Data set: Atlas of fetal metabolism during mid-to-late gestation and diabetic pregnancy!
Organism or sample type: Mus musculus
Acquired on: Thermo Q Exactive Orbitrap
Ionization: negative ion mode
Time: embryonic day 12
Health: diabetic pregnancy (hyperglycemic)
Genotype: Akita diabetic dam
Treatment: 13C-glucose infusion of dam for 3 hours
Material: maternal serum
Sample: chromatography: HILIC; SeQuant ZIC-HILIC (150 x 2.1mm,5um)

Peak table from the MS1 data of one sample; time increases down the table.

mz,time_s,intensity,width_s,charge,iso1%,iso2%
160.963,982,6.9e4,79,-,-,-
293.919,985,4.5e5,20,-,-,-
183.982,985,3.7e5,23,-,-,-
453.848,985,3.7e5,17,-,-,-
295.404,985,3.7e5,20,-,-,-
147.961,985,3.2e5,29,-,-,-
359.890,985,3.1e5,20,-,-,-
652.786,985,3.0e5,17,-,-,-
204.969,985,3.0e5,20,-,-,-
270.941,985,2.5e5,20,-,-,-
908.702,985,2.3e5,30,-,-,-
462.866,985,2.3e5,17,-,-,-
399.882,985,2.2e5,20,-,-,-
389.875,985,2.2e5,17,-,-,-
164.977,985,2.1e5,26,-,-,-
526.825,985,1.9e5,30,-,-,-
449.859,985,1.8e5,17,-,-,-
270.978,985,1.7e5,20,-,-,-
401.078,985,1.6e5,17,-,-,-
383.887,985,1.6e5,20,-,-,-
376.905,985,1.6e5,17,-,-,-
81.989,985,1.5e5,36,-,-,-
183.023,985,1.5e5,23,-,-,-
180.959,985,1.4e5,20,-,-,-
165.013,985,1.3e5,20,-,-,-
560.313,985,1.2e5,13,-,-,-
168.971,985,1.1e5,23,-,-,-
601.803,985,1.1e5,26,-,-,-
131.966,985,1.0e5,26,-,-,-
73.726,985,9.4e4,17,-,-,-
465.853,985,8.8e4,13,-,-,-
180.925,985,8.5e4,17,-,-,-
83.724,985,7.8e4,17,-,-,-
290.931,985,7.8e4,17,-,-,-
91.637,985,7.2e4,16,-,-,-
292.907,985,7.1e4,20,-,-,-
100.217,985,6.8e4,17,-,-,-
109.984,985,6.6e4,20,-,-,-
416.897,985,6.3e4,17,-,-,-
158.987,985,5.0e4,23,-,-,-
228.837,988,4.3e5,23,-,-,-
228.921,988,3.1e5,20,-,-,-
166.931,988,2.9e5,29,-,-,-
294.954,988,2.6e5,20,-,-,-
140.932,988,2.3e5,23,-,-,-
256.926,988,2.2e5,23,-,-,-
190.953,988,2.1e5,23,-,-,-
166.898,988,2.1e5,26,-,-,-
334.958,988,2.1e5,17,-,-,-
140.957,988,2.0e5,26,-,-,-
294.766,988,2.0e5,20,-,-,-
567.799,988,1.9e5,13,-,-,-
206.979,988,1.8e5,20,-,-,-
122.953,988,1.8e5,26,-,-,-
184.938,988,1.7e5,29,-,-,-
188.975,988,1.6e5,20,-,-,-
184.899,988,1.6e5,26,-,-,-
310.934,988,1.5e5,26,-,-,-
206.868,988,1.5e5,23,-,-,-
162.903,988,1.5e5,23,-,-,-
332.899,988,1.4e5,26,-,-,-
205.006,988,1.2e5,26,-,-,-
140.970,988,1.2e5,30,-,-,-
182.899,988,1.1e5,52,-,-,-
144.954,988,1.1e5,46,-,-,-
144.927,988,7.5e4,20,-,-,-
321.913,988,7.3e4,20,-,-,-
102.054,988,6.1e4,414,-,-,-
205.964,988,6.0e4,13,-,-,-
80.964,988,5.7e4,411,-,-,-
122.961,992,4.9e5,29,-,-,-
734.731,992,3.7e5,13,-,-,-
302.889,992,3.4e5,16,-,-,-
946.660,992,2.8e5,16,-,-,-
166.978,992,2.7e5,33,-,-,-
122.975,992,2.2e5,20,-,-,-
122.985,992,2.1e5,26,-,-,-
122.947,992,2.1e5,23,-,-,-
458.830,992,2.0e5,13,-,-,-
606.785,992,1.7e5,13,-,-,-
188.903,992,1.7e5,20,-,-,-
166.948,992,1.5e5,26,-,-,-
99.041,992,1.2e5,46,-,-,-
122.983,995,4.0e5,26,-,-,-
359.869,995,2.8e5,16,-,-,-
244.862,995,1.8e5,23,-,-,-
100.970,995,1.5e5,29,-,-,-
100.991,995,1.4e5,29,-,-,-
309.892,995,1.2e5,16,-,-,-
286.915,995,9.2e4,13,-,-,-
143.990,995,6.1e4,23,-,-,-
660.715,998,4.5e5,13,-,-,-
253.905,998,3.8e5,26,-,-,-
594.744,998,3.8e5,13,-,-,-
204.989,998,3.3e5,26,-,-,-
474.804,998,2.2e5,16,-,-,-
269.900,998,1.6e5,23,-,-,-
122.956,998,1.6e5,33,-,-,-
350.893,998,1.4e5,13,-,-,-
518.793,998,1.2e5,13,-,-,-
100.977,998,1.2e5,39,-,-,-
224.921,998,9.4e4,36,-,-,-
138.957,1002,4.3e5,16,-,-,-
472.831,1002,4.2e5,20,-,-,-
116.971,1002,3.5e5,23,-,-,-
440.800,1002,3.2e5,13,-,-,-
379.832,1002,2.9e5,13,-,-,-
676.689,1002,2.6e5,16,-,-,-
138.934,1002,2.4e5,36,-,-,-
375.843,1002,2.4e5,23,-,-,-
654.707,1002,2.2e5,16,-,-,-
490.778,1002,2.0e5,19,-,-,-
534.767,1002,1.9e5,16,-,-,-
138.944,1002,1.9e5,29,-,-,-
116.953,1002,1.9e5,13,-,-,-
116.961,1002,1.8e5,43,-,-,-
244.945,1002,1.8e5,20,-,-,-
556.749,1002,1.8e5,19,-,-,-
798.626,1002,1.6e5,13,-,-,-
782.653,1002,1.6e5,13,-,-,-
182.864,1002,1.5e5,29,-,-,-
412.830,1002,1.2e5,23,-,-,-
138.947,1002,1.0e5,26,-,-,-
920.564,1002,1.0e5,23,-,-,-
244.802,1002,9.3e4,26,-,-,-
189.931,1002,7.5e4,33,-,-,-
180.931,1002,7.0e4,33,-,-,-
180.987,1002,6.6e4,29,-,-,-
586.699,1005,4.8e5,23,-,-,-
366.867,1005,3.5e5,26,-,-,-
204.879,1005,3.4e5,26,-,-,-
158.949,1005,3.0e5,33,-,-,-
116.925,1005,2.9e5,39,-,-,-
220.922,1005,2.9e5,29,-,-,-
309.871,1005,2.7e5,26,-,-,-
610.717,1005,2.6e5,19,-,-,-
204.922,1005,2.5e5,26,-,-,-
510.787,1005,2.4e5,16,-,-,-
550.741,1005,2.3e5,19,-,-,-
648.700,1005,2.3e5,16,-,-,-
428.803,1005,2.2e5,23,-,-,-
670.681,1005,2.1e5,20,-,-,-
632.725,1005,2.1e5,19,-,-,-
181.946,1005,2.0e5,26,-,-,-
572.724,1005,2.0e5,23,-,-,-
220.975,1005,2.0e5,20,-,-,-
692.663,1005,2.0e5,19,-,-,-
708.637,1005,1.9e5,16,-,-,-
160.969,1005,1.7e5,19,-,-,-
626.691,1005,1.7e5,19,-,-,-
220.895,1005,1.5e5,23,-,-,-
391.817,1005,1.5e5,23,-,-,-
390.848,1005,1.5e5,23,-,-,-
814.602,1005,1.5e5,16,-,-,-
610.743,1005,1.4e5,16,-,-,-
830.573,1005,1.4e5,16,-,-,-
456.774,1005,1.4e5,16,-,-,-
285.874,1005,1.3e5,23,-,-,-
216.930,1005,1.2e5,59,-,-,-
490.804,1005,1.1e5,16,-,-,-
159.005,1005,1.0e5,46,-,-,-
198.934,1005,9.9e4,16,-,-,-
457.774,1005,9.6e4,16,-,-,-
204.931,1005,9.0e4,16,-,-,-
264.875,1005,8.2e4,23,-,-,-
163.954,1005,6.7e4,26,-,-,-
360.834,1008,4.8e5,23,-,-,-
203.907,1008,4.4e5,23,-,-,-
115.974,1008,4.0e5,29,-,-,-
482.733,1008,3.9e5,23,-,-,-
138.921,1008,3.7e5,19,-,-,-
526.761,1008,3.3e5,23,-,-,-
520.727,1008,2.9e5,26,-,-,-
602.673,1008,2.8e5,20,-,-,-
116.962,1008,2.7e5,43,-,-,-
242.894,1008,2.5e5,29,-,-,-
566.715,1008,2.4e5,20,-,-,-
98.947,1008,2.2e5,23,-,-,-
194.906,1008,2.0e5,29,-,-,-
588.697,1008,1.8e5,16,-,-,-
506.777,1008,1.7e5,16,-,-,-
72.961,1008,1.7e5,23,-,-,-
686.655,1008,1.7e5,20,-,-,-
626.717,1008,1.6e5,20,-,-,-
506.752,1008,1.6e5,19,-,-,-
604.736,1008,1.6e5,20,-,-,-
325.845,1008,1.5e5,20,-,-,-
240.895,1008,1.5e5,26,-,-,-
182.995,1008,1.5e5,39,-,-,-
72.985,1008,1.5e5,36,-,-,-
161.002,1008,1.4e5,36,-,-,-
588.761,1008,1.4e5,16,-,-,-
664.673,1008,1.4e5,23,-,-,-
224.882,1008,1.3e5,33,-,-,-
159.964,1008,1.3e5,23,-,-,-
182.921,1008,1.2e5,36,-,-,-
301.827,1008,1.2e5,20,-,-,-
260.835,1008,1.1e5,26,-,-,-
199.956,1008,1.1e5,29,-,-,-
116.963,1008,1.1e5,39,-,-,-
116.966,1008,1.0e5,26,-,-,-
544.734,1008,1.0e5,20,-,-,-
528.759,1008,9.3e4,23,-,-,-
287.851,1008,9.1e4,20,-,-,-
100.963,1008,8.2e4,33,-,-,-
346.820,1008,8.2e4,33,-,-,-
650.698,1008,7.5e4,23,-,-,-
138.950,1008,7.5e4,26,-,-,-
468.758,1008,7.5e4,16,-,-,-
487.775,1008,7.2e4,16,-,-,-
628.715,1008,6.9e4,20,-,-,-
808.591,1008,6.6e4,30,-,-,-
436.772,1011,4.8e5,23,-,-,-
285.853,1011,4.6e5,23,-,-,-
374.772,1011,3.9e5,23,-,-,-
520.753,1011,3.7e5,20,-,-,-
444.777,1011,3.3e5,23,-,-,-
177.930,1011,3.0e5,33,-,-,-
580.691,1011,3.0e5,23,-,-,-
138.983,1011,2.9e5,39,-,-,-
542.735,1011,2.9e5,23,-,-,-
496.709,1011,2.8e5,23,-,-,-
294.824,1011,2.5e5,26,-,-,-
262.903,1011,2.3e5,29,-,-,-
220.972,1011,2.2e5,33,-,-,-
220.877,1011,2.2e5,23,-,-,-
416.762,1011,2.0e5,20,-,-,-
97.982,1011,2.0e5,39,-,-,-
220.798,1011,2.0e5,29,-,-,-
460.752,1011,1.9e5,23,-,-,-
138.935,1011,1.9e5,20,-,-,-
182.903,1011,1.8e5,33,-,-,-
376.808,1011,1.7e5,26,-,-,-
163.935,1011,1.7e5,29,-,-,-
582.689,1011,1.6e5,16,-,-,-
360.860,1011,1.5e5,20,-,-,-
240.856,1011,1.4e5,33,-,-,-
134.970,1011,1.4e5,66,-,-,-
558.709,1011,1.3e5,20,-,-,-
642.691,1011,1.3e5,20,-,-,-
280.849,1011,1.2e5,20,-,-,-
384.840,1011,1.2e5,23,-,-,-
474.727,1011,1.2e5,16,-,-,-
182.954,1011,1.2e5,59,-,-,-
724.611,1011,1.1e5,20,-,-,-
174.923,1011,1.1e5,23,-,-,-
498.707,1011,1.0e5,23,-,-,-
620.709,1011,9.7e4,20,-,-,-
702.628,1011,9.4e4,20,-,-,-
341.819,1011,9.2e4,20,-,-,-
846.548,1011,8.8e4,20,-,-,-
220.864,1011,8.2e4,23,-,-,-
536.701,1011,8.0e4,23,-,-,-
642.664,1011,7.8e4,20,-,-,-
407.790,1011,7.7e4,20,-,-,-
498.771,1011,7.3e4,20,-,-,-
484.732,1011,6.7e4,23,-,-,-
606.733,1011,6.7e4,20,-,-,-
495.761,1011,6.3e4,30,-,-,-
119.000,1011,6.1e4,26,-,-,-
116.944,1014,4.6e5,36,-,-,-
398.816,1014,3.4e5,26,-,-,-
138.896,1014,2.6e5,33,-,-,-
141.972,1014,2.2e5,39,-,-,-
438.769,1014,1.9e5,20,-,-,-
256.869,1014,1.9e5,23,-,-,-
376.769,1014,1.6e5,20,-,-,-
72.962,1014,1.5e5,33,-,-,-
522.751,1014,1.3e5,20,-,-,-
160.893,1014,1.3e5,26,-,-,-
116.941,1014,1.2e5,39,-,-,-
400.814,1014,1.1e5,23,-,-,-
138.918,1014,9.4e4,33,-,-,-
236.956,1014,8.7e4,26,-,-,-
271.877,1014,8.3e4,29,-,-,-
324.838,1014,8.2e4,20,-,-,-
596.665,1014,8.2e4,16,-,-,-
536.727,1014,8.0e4,23,-,-,-
154.965,1014,7.8e4,26,-,-,-
236.901,1014,7.7e4,30,-,-,-
658.665,1014,7.5e4,16,-,-,-
202.900,1014,6.7e4,33,-,-,-
196.924,1014,6.3e4,23,-,-,-
298.875,1014,6.0e4,30,-,-,-
116.924,1018,3.9e5,23,-,-,-
146.985,1018,3.6e5,30,-,-,-
138.958,1018,2.8e5,46,-,-,-
138.923,1018,2.7e5,29,-,-,-
220.852,1018,2.2e5,29,-,-,-
204.946,1018,2.0e5,33,-,-,-
182.937,1018,1.8e5,46,-,-,-
116.975,1018,1.2e5,49,-,-,-
116.967,1018,8.4e4,20,-,-,-
198.828,1018,8.3e4,26,-,-,-
138.962,1018,5.6e4,33,-,-,-
150.945,1018,4.3e4,20,-,-,-
106.992,1021,2.5e5,33,-,-,-
160.971,1021,1.5e5,40,-,-,-
182.896,1021,1.4e5,83,-,-,-
182.990,1021,1.4e5,90,-,-,-
72.952,1021,1.3e5,29,-,-,-
212.957,1021,1.3e5,43,-,-,-
125.003,1021,1.1e5,36,-,-,-
198.936,1021,9.7e4,13,-,-,-
156.918,1021,5.9e4,30,-,-,-
150.982,1021,4.4e4,20,-,-,-
239.861,1021,4.4e4,20,-,-,-
72.975,1024,1.4e5,40,-,-,-
116.992,1028,3.3e5,33,-,-,-
204.837,1028,6.3e4,17,-,-,-
220.847,1031,9.1e4,23,-,-,-
194.948,1031,6.3e4,50,-,-,-
154.892,1031,4.5e4,17,-,-,-
116.971,1034,3.3e5,23,-,-,-
116.954,1034,2.0e5,23,-,-,-
204.943,1034,7.3e4,17,-,-,-
198.934,1034,5.6e4,17,-,-,-
792.619,1034,3.1e4,44,-,-,-
182.971,1038,8.3e4,44,-,-,-
184.987,1038,4.5e4,104,-,-,-
710.635,1038,2.0e4,30,-,-,-
183.028,1041,1.4e5,33,-,-,-
138.921,1041,7.5e4,20,-,-,-
160.924,1041,6.0e4,37,-,-,-
185.027,1041,4.4e4,83,-,-,-
198.871,1041,2.7e4,17,-,-,-
816.599,1041,1.9e4,31,-,-,-
437.797,1044,1.8e4,95,-,-,-
395.806,1044,1.8e4,30,-,-,-
457.774,1054,2.7e4,73,-,-,-
776.645,1054,2.1e4,92,-,-,-
938.536,1054,1.7e4,24,-,-,-
100.987,1058,4.5e4,38,-,-,-
936.538,1058,3.2e4,48,-,-,-
612.717,1058,2.1e4,96,-,-,-
517.743,1058,2.0e4,17,-,-,-
922.563,1058,2.0e4,71,-,-,-
732.682,1058,1.8e4,34,-,-,-
610.743,1058,1.7e4,28,-,-,-
183.026,1061,6.4e4,24,-,-,-
387.819,1061,3.7e4,77,-,-,-
623.707,1061,2.4e4,89,-,-,-
487.775,1061,2.3e4,73,-,-,-
375.843,1061,2.0e4,157,-,-,-
631.694,1061,1.8e4,84,-,-,-
681.672,1061,1.7e4,20,-,-,-
685.675,1065,1.6e4,25,-,-,-
162.959,1068,1.8e5,24,-,-,-
676.689,1068,8.9e4,85,-,-,-
100.974,1068,8.0e4,28,-,-,-
906.590,1068,2.8e4,57,-,-,-
657.711,1068,2.7e4,57,-,-,-
616.751,1068,2.5e4,85,-,-,-
718.680,1068,2.4e4,81,-,-,-
534.768,1068,2.4e4,103,-,-,-
890.616,1068,1.8e4,32,-,-,-
432.814,1072,4.5e5,153,1,12,-
101.011,1072,8.6e4,46,-,-,-
100.981,1072,4.2e4,35,-,-,-
668.702,1072,2.8e4,39,-,-,-
182.981,1072,2.8e4,42,-,-,-
750.707,1072,2.5e4,39,-,-,-
800.627,1072,2.5e4,85,-,-,-
479.788,1072,2.2e4,107,-,-,-
477.809,1072,2.2e4,21,-,-,-
421.823,1072,2.0e4,35,-,-,-
721.684,1072,2.0e4,25,-,-,-
524.783,1072,1.9e4,28,-,-,-
665.698,1072,1.7e4,75,-,-,-
744.697,1072,1.6e4,21,-,-,-
774.669,1072,1.5e4,18,-,-,-
577.764,1072,1.5e4,25,-,-,-
170.081,1072,1.4e4,35,-,-,-
677.721,1072,1.3e4,28,-,-,-
472.806,1075,1.5e5,150,-,-,-
660.716,1075,7.9e4,139,1,23,-
782.653,1075,5.8e4,139,-,-,-
493.783,1075,5.5e4,46,1,37,-
888.618,1075,4.4e4,56,-,-,-
485.796,1075,4.0e4,49,-,-,-
383.855,1075,3.6e4,39,-,-,-
425.826,1075,3.3e4,28,-,-,-
607.733,1075,3.0e4,57,-,-,-
615.720,1075,3.0e4,53,-,-,-
716.681,1075,2.2e4,146,-,-,-
856.670,1075,2.2e4,25,-,-,-
649.724,1075,2.1e4,114,-,-,-
502.769,1075,2.1e4,82,-,-,-
372.844,1075,2.0e4,42,-,-,-
591.759,1075,1.9e4,28,-,-,-
228.204,1075,1.9e4,38,-,-,-
506.829,1075,1.8e4,17,-,-,-
627.730,1075,1.8e4,28,-,-,-
141.018,1075,1.4e4,28,-,-,-
440.801,1079,1.2e5,107,1,36,-
100.973,1079,8.8e4,78,-,-,-
594.744,1079,6.5e4,142,-,-,-
904.592,1079,5.2e4,99,-,-,-
556.750,1079,3.2e4,146,-,-,-
994.581,1079,2.2e4,64,-,-,-
